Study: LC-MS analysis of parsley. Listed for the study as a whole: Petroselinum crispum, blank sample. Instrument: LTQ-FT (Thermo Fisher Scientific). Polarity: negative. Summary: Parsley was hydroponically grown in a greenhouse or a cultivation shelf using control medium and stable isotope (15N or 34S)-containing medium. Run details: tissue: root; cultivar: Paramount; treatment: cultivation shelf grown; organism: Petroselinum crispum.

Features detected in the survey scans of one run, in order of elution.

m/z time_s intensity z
599.1615 2093 2.3e5 1
323.1346 2093 8.1e4 1
727.2079 2095 1.4e5 1
665.2285 2111 2.4e6 1
293.1240 2132 8.8e4 1
663.2130 2134 5.7e5 1
425.1660 2134 5.0e5 1
379.1609 2134 8.9e4 1
461.1664 2137 9.7e4 1
515.2343 2155 1.0e5 1
484.2116 2160 8.1e4 -
457.1348 2165 5.0e5 1
325.0927 2169 2.2e5 1
371.0982 2169 2.0e5 1
651.1924 2169 2.0e5 1
677.1929 2169 8.3e4 1
609.1459 2171 1.3e5 1
483.2080 2174 4.5e5 -
497.1512 2176 8.1e4 1
663.2135 2178 1.5e5 1
749.2138 2178 1.2e5 1
497.1874 2190 7.9e4 1
583.2030 2195 1.1e5 1
685.1614 2199 1.8e5 1
639.1565 2199 7.7e4 1
751.2290 2208 3.8e5 1
593.1503 2213 9.8e5 1
507.2081 2222 3.3e5 1
519.1718 2231 1.6e5 1
763.2480 2235 1.9e5 1
447.1502 2237 1.6e6 1
401.1450 2237 3.8e5 1
530.1878 2237 8.0e4 1
749.2139 2242 2.1e5 1
517.1561 2244 3.3e5 1
509.2240 2256 1.1e5 1
459.1507 2258 2.1e5 1
361.0961 2258 1.9e5 1
559.1669 2258 7.5e4 1
695.1462 2261 9.0e4 1
583.2024 2263 1.5e6 1
515.1406 2263 1.6e5 1
771.1980 2267 2.6e5 1
741.2448 2270 4.9e5 1
799.2305 2275 8.7e4 1
547.1668 2277 2.6e5 1
361.1503 2281 7.3e4 1
725.1566 2291 1.3e5 1
421.1364 2291 1.2e5 1
511.2397 2291 9.1e4 1
551.1768 2293 3.0e5 1
503.1769 2296 3.8e5 1
501.1612 2312 2.5e5 1
377.1815 2314 1.5e5 1
611.1615 2314 8.2e4 1
371.0982 2319 9.8e4 1
431.1921 2322 1.6e5 1
531.1351 2336 4.1e5 1
507.2081 2336 2.4e5 1
695.1456 2338 1.8e5 1
725.1563 2357 7.4e4 1
695.2178 2364 2.2e6 1
781.2411 2373 1.1e5 1
509.2242 2375 2.2e5 1
569.2088 2380 1.4e5 1
503.1774 2380 1.1e5 1
519.1720 2382 4.4e5 1
565.1772 2382 3.9e5 1
553.1922 2384 4.4e6 1
581.1510 2384 4.6e5 1
636.2301 2384 1.4e5 1
1061.3900 2384 8.8e4 1
627.1564 2386 5.3e5 1
397.1869 2386 9.5e4 1
895.2889 2388 1.3e5 1
573.2190 2388 9.9e4 1
549.1823 2402 3.6e5 1
781.2395 2404 5.6e5 1
501.2090 2404 1.7e5 1
543.1357 2404 1.5e5 1
573.1826 2404 1.0e5 1
521.1663 2408 4.1e5 1
589.1772 2410 1.3e5 1
361.1503 2410 8.5e4 1
709.1981 2418 1.5e5 1
583.1304 2418 7.9e4 1
559.1668 2427 8.0e4 1
811.1927 2432 2.3e5 1
587.1615 2432 1.7e5 1
637.1772 2439 1.0e5 1
411.0932 2441 8.6e4 -
267.0874 2443 1.2e5 1
629.1719 2446 2.3e5 1
583.1667 2446 1.5e5 1
613.2136 2446 8.5e4 1
851.2616 2446 8.3e4 1
461.1664 2450 9.0e4 1
509.2239 2457 1.2e5 1
439.1821 2464 9.5e4 1
579.1924 2471 3.4e6 1
371.1347 2471 1.7e5 1
533.1878 2471 1.1e5 1
1067.3848 2471 1.1e5 1
662.2301 2471 9.6e4 1
905.2925 2473 8.2e5 1
371.0981 2476 9.0e5 1
743.2039 2476 2.2e5 1
895.3245 2480 9.3e4 1
653.1721 2480 8.9e4 1
569.2239 2483 2.7e5 1
511.2397 2483 1.5e5 1
523.2187 2483 1.1e5 1
507.2082 2487 3.4e5 1
633.1670 2487 2.6e5 1
535.1665 2491 4.2e5 1
489.1612 2491 3.0e5 1
771.2351 2491 1.5e5 1
525.1614 2493 2.4e5 1
493.1925 2497 1.6e5 1
281.0666 2497 1.3e5 1
523.2033 2504 1.7e5 1
469.1351 2504 1.4e5 1
505.1928 2506 8.4e4 1
325.0928 2511 1.4e5 1
781.2186 2513 4.7e5 1
743.2767 2513 7.9e4 1
835.3605 2513 7.3e4 1
597.1820 2515 4.8e5 1
419.1922 2515 1.6e5 1
417.1766 2515 1.5e5 1
589.1773 2515 7.9e4 1
581.1875 2520 2.0e5 1
531.1719 2520 1.5e5 1
595.1667 2520 7.8e4 1
567.1355 2522 1.3e5 1
471.1507 2522 9.5e4 1
521.1302 2522 9.0e4 1
607.1299 2529 4.8e5 1
553.1926 2540 9.9e4 1
539.1402 2545 5.2e5 1
493.1350 2545 2.0e5 1
511.2392 2547 6.8e5 1
465.2342 2547 8.2e4 1
507.2083 2551 2.8e5 1
729.2239 2551 2.4e5 1
543.1719 2554 1.2e5 1
725.1926 2558 2.1e5 1
771.1985 2558 1.0e5 1
385.1140 2562 1.5e5 1
587.1982 2565 1.8e5 1
387.0934 2567 1.2e5 1
591.1931 2567 7.5e4 1
589.1772 2569 3.9e5 1
1109.3753 2572 9.7e4 1
907.2899 2572 8.1e4 1
565.1922 2577 7.2e6 1
1085.3899 2577 1.1e6 1
648.2302 2577 2.0e5 1
582.1832 2577 1.0e5 1
1139.3844 2579 9.3e5 1
619.1875 2581 3.1e6 1
1239.3876 2581 2.0e5 1
575.1986 2581 1.1e5 1
413.1456 2581 7.6e4 1
803.2408 2588 8.6e4 1
639.1564 2593 8.0e4 1
741.1879 2607 3.4e5 1
695.1828 2607 8.5e4 1
689.2449 2607 7.6e4 1
621.2025 2609 1.6e5 1
575.1986 2609 1.3e5 1
619.1870 2611 3.4e6 1
1239.3866 2611 3.7e5 1
687.2292 2614 1.4e5 1
895.2616 2616 8.6e5 1
275.0672 2616 4.4e5 1
877.2775 2616 4.0e5 1
1107.3481 2619 1.9e5 1
581.1878 2621 8.5e4 1
535.1823 2621 8.1e4 1
811.2574 2623 1.2e5 1
683.2092 2623 1.1e5 1
739.2928 2625 3.3e5 1
509.2241 2625 2.5e5 1
275.0671 2629 1.5e6 -
669.2035 2629 3.5e5 1
945.2784 2631 2.7e5 1
809.2413 2631 2.1e5 1
579.1721 2631 1.6e5 1
551.1414 2634 2.5e6 1
203.0827 2634 8.7e4 1
567.1351 2645 5.7e5 1
675.1773 2652 1.8e5 1
595.2970 2670 7.5e4 1
451.1243 2674 3.6e5 1
497.1299 2674 1.8e5 1
629.1719 2677 1.4e5 1
607.1667 2683 2.3e5 1
541.1563 2685 8.6e4 1
561.1825 2690 1.4e5 1
